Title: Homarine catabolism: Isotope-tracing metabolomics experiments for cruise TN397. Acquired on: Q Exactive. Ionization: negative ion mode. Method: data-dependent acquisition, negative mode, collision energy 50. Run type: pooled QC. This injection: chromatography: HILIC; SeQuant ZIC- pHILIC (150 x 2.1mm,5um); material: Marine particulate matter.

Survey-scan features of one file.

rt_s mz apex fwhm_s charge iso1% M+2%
1369 61.0166 3.6e5 1 - - -
1369 82.0399 1.9e5 5 - - -
1371 61.0165 5.1e5 1 1 4 -
1371 61.0174 3.3e5 3 1 6 -
1371 61.1149 1.1e5 5 - - -
1372 75.0075 2.0e5 9 - - -
1372 94.9919 1.6e5 4 - - -
1372 91.0290 2.5e5 10 - - -
1372 122.0349 8.9e4 7 - - -
1373 61.0165 4.1e5 1 - - -
1373 80.9640 2.4e5 5 - - -
1373 98.9657 2.3e5 8 - - -
1375 61.0172 4.6e5 1 - - -
1375 61.1148 7.3e4 2 - - -
1375 122.0348 8.5e4 2 - - -
1376 94.9919 1.8e5 4 - - -
1376 122.0348 8.5e4 1 - - -
1376 120.0556 7.5e4 18 - - -
1378 75.0075 1.9e5 2 - - -
1378 80.9640 2.5e5 2 - - -
1378 122.0348 8.4e4 2 - - -
1379 82.0399 2.1e5 10 - - -
1379 94.9919 1.8e5 7 - - -
1379 86.0235 1.7e5 30 - - -
1380 61.0165 4.8e5 1 1 3 -
1380 61.0174 2.3e5 2 - - -
1381 98.9657 2.3e5 2 - - -
1381 75.0075 2.2e5 6 - - -
1381 61.1149 1.1e5 2 - - -
1381 92.0494 1.0e5 168 - - -
1382 133.9841 2.0e5 13 - - -
1382 122.0349 1.2e5 4 - - -
1382 125.0346 7.8e4 11 - - -
1382 80.9640 2.7e5 6 - - -
1383 111.0189 7.4e4 10 - - -
1383 61.0174 2.1e5 1 - - -
1384 61.0165 3.0e5 2 - - -
1384 98.0236 1.5e5 26 - - -
1384 94.9919 1.7e5 3 - - -
1385 96.9589 3.5e5 2 - - -
1385 134.8936 1.0e5 1 - - -
1385 98.9548 9.0e4 1 - - -
1386 75.0075 2.1e5 3 - - -
1386 122.0349 1.4e5 4 - - -
1386 61.0011 9.8e4 2 - - -
1387 136.0506 1.6e5 9 - - -
1387 145.0511 1.0e5 16 - - -
1388 121.0396 8.3e4 10 - - -
1390 133.9841 2.3e5 7 - - -
1390 136.9390 9.8e4 1 - - -
1390 89.0232 9.1e4 118 - - -
1391 82.0286 2.1e5 17 - - -
1391 94.9919 1.9e5 8 - - -
1391 61.0165 4.0e5 1 - - -
1391 115.0753 2.0e5 18 - - -
1392 75.0075 2.4e5 8 - - -
1392 133.9841 2.2e5 4 1 8 -
1392 122.0349 2.4e5 9 - - -
1392 82.0286 2.2e5 3 - - -
1392 98.0236 1.9e5 10 - - -
1392 145.0510 1.2e5 4 - - -
1393 136.9391 1.3e5 1 - - -
1393 61.1151 1.2e5 1 - - -
1393 134.9809 2.5e5 80 - - -
1394 136.0506 2.1e5 8 - - -
1395 206.9520 1.5e5 111 - - -
1396 190.9743 1.7e5 248 - - -
1396 121.0284 1.5e5 45 - - -
1396 91.0209 1.5e5 107 - - -
1396 101.0232 9.9e4 174 - - -
1397 61.0166 4.6e5 2 - - -
1397 96.9589 4.8e5 1 - - -
1397 82.0286 2.6e5 4 - - -
1398 80.9640 3.3e5 14 - - -
1398 122.0349 2.6e5 3 - - -
1398 136.0506 2.6e5 3 - - -
1398 82.0286 3.0e5 4 1 5 -
1398 98.0236 2.6e5 8 - - -
1398 99.0188 1.9e5 18 - - -
1399 75.9934 5.2e5 52 - - -
1399 148.9610 5.0e5 140 - - -
1399 150.9586 8.9e4 97 - - -
1399 61.0168 4.8e5 2 - - -
1399 98.9657 2.2e5 7 - - -
1399 80.9640 3.2e5 1 - - -
1400 132.0557 2.7e5 19 - - -
1400 136.9391 1.3e5 1 - - -
1400 122.0349 2.9e5 3 - - -
1400 95.0239 2.4e5 16 - - -
1401 61.0172 2.6e5 3 - - -
1401 105.0447 1.7e5 20 - - -
1401 94.9631 9.5e4 60 - - -
1401 88.0392 8.6e4 10 - - -
1402 133.9841 2.2e5 5 1 7 -
1402 61.1149 1.5e5 2 - - -
1404 94.9919 2.0e5 9 - - -
1404 112.9981 8.1e4 42 - - -
1404 149.9618 7.5e4 98 - - -
1404 132.0557 3.1e5 4 - - -
1404 122.0349 3.2e5 2 - - -
1405 80.9640 3.7e5 7 - - -
1405 82.0286 3.4e5 5 - - -
1405 102.9876 8.5e4 33 - - -
1406 133.9841 2.2e5 11 1 5 -
1406 120.0556 1.4e5 22 - - -
1406 94.9919 1.9e5 3 - - -
1406 61.0175 3.3e5 1 - - -
1406 75.0075 3.0e5 2 - - -
1406 116.9275 1.3e5 22 - - -
1406 88.0392 1.1e5 97 - - -
1407 122.0349 3.3e5 2 - - -
1408 122.0349 3.7e5 2 - - -
1408 61.0173 3.4e5 2 - - -
1410 134.9601 8.4e4 51 - - -
1410 75.0075 3.3e5 5 - - -
1411 82.0286 4.3e5 5 - - -
1411 61.0166 3.9e5 3 - - -
1411 113.0345 1.8e5 10 - - -
1411 94.9919 2.2e5 6 - - -
1411 124.0506 2.1e5 15 - - -
1411 146.0351 8.6e4 4 - - -
1412 82.0286 4.6e5 2 - - -
1413 122.0349 4.5e5 4 - - -
1414 115.0753 1.9e5 24 - - -
1414 61.0175 1.1e5 1 - - -
1414 138.0299 9.9e4 13 - - -
1414 61.0166 3.4e5 2 - - -
1414 101.0345 9.5e4 27 - - -
1415 122.0349 5.0e5 2 - - -
1415 121.0397 2.3e5 15 - - -
1415 111.0189 2.2e5 14 - - -
1415 121.0285 1.5e5 8 - - -
1415 123.0189 1.1e5 15 - - -
1415 82.0286 5.0e5 3 - - -
1415 125.0346 3.0e5 14 - - -
1415 107.0239 3.9e5 16 - - -
1416 122.0349 4.6e5 2 - - -
1416 94.9919 2.2e5 4 - - -
1416 89.0133 7.2e4 9 - - -
1417 120.0556 2.0e5 11 1 8 -
1418 132.0557 3.8e5 14 - - -
1418 125.0346 3.5e5 2 - - -
1418 61.1149 1.4e5 2 - - -
1418 94.9919 2.1e5 3 - - -
1419 119.0240 1.9e5 14 - - -
1419 122.0349 5.3e5 2 - - -
1419 76.9868 2.5e5 10 - - -
1419 171.0669 8.6e4 69 - - -
1419 96.0555 8.0e4 13 - - -
1420 107.0240 4.4e5 3 - - -
1420 61.0174 3.1e5 4 - - -
1420 61.0010 1.6e5 4 - - -
1420 80.9640 5.5e5 15 - - -
1420 81.0446 3.1e5 2 - - -
1420 61.1150 1.2e5 1 - - -
1421 94.9919 2.3e5 8 - - -
1421 61.0172 3.5e5 1 1 6 -
1422 75.9934 4.9e5 23 - - -
1423 74.0235 4.4e5 22 - - -
1423 132.0557 4.4e5 9 - - -
1423 121.0397 3.2e5 6 - - -
1423 114.0186 1.8e5 21 - - -
1423 147.0667 9.5e4 85 - - -
1423 133.9841 2.1e5 61 - - -
1424 115.0753 2.3e5 17 - - -
1424 87.0439 2.1e5 68 - - -
1425 101.0596 1.6e5 51 - - -
1425 124.0506 3.0e5 16 - - -
1426 61.0174 2.2e5 4 - - -
1426 115.0389 1.5e5 76 - - -
1426 105.0447 3.4e5 29 - - -
1426 93.0082 2.9e5 19 - - -
1426 128.0343 9.8e4 22 - - -
1427 98.9657 3.4e5 23 - - -
1427 78.9177 1.2e5 26 - - -
1427 76.0028 1.7e5 16 - - -
1427 94.9631 8.2e4 5 - - -
1428 92.0494 1.1e5 52 - - -
1428 73.0157 3.5e5 12 - - -
1429 61.1149 1.5e5 1 - - -
1429 94.9919 2.1e5 1 - - -
1430 132.0557 4.6e5 10 - - -
1430 137.0458 7.7e4 18 - - -
1431 111.0189 3.8e5 17 - - -
1431 81.0446 3.6e5 11 - - -
1431 96.9589 3.0e5 1 - - -
1432 120.0556 2.2e5 14 - - -
1434 61.0015 7.5e4 2 - - -
1434 94.0286 1.9e5 23 - - -
1435 112.0029 8.4e4 12 - - -
1435 100.0392 1.8e5 33 - - -
1435 94.0287 2.1e5 8 - - -
1437 121.0396 3.7e5 7 - - -
1437 93.0082 3.3e5 10 1 5 -
1438 98.9657 4.0e5 28 - - -
1438 110.0236 1.7e5 26 - - -
1438 87.0188 1.3e5 29 - - -
1438 119.0240 2.6e5 23 - - -
1438 114.0185 2.8e5 15 - - -
1438 118.0400 2.1e5 31 - - -
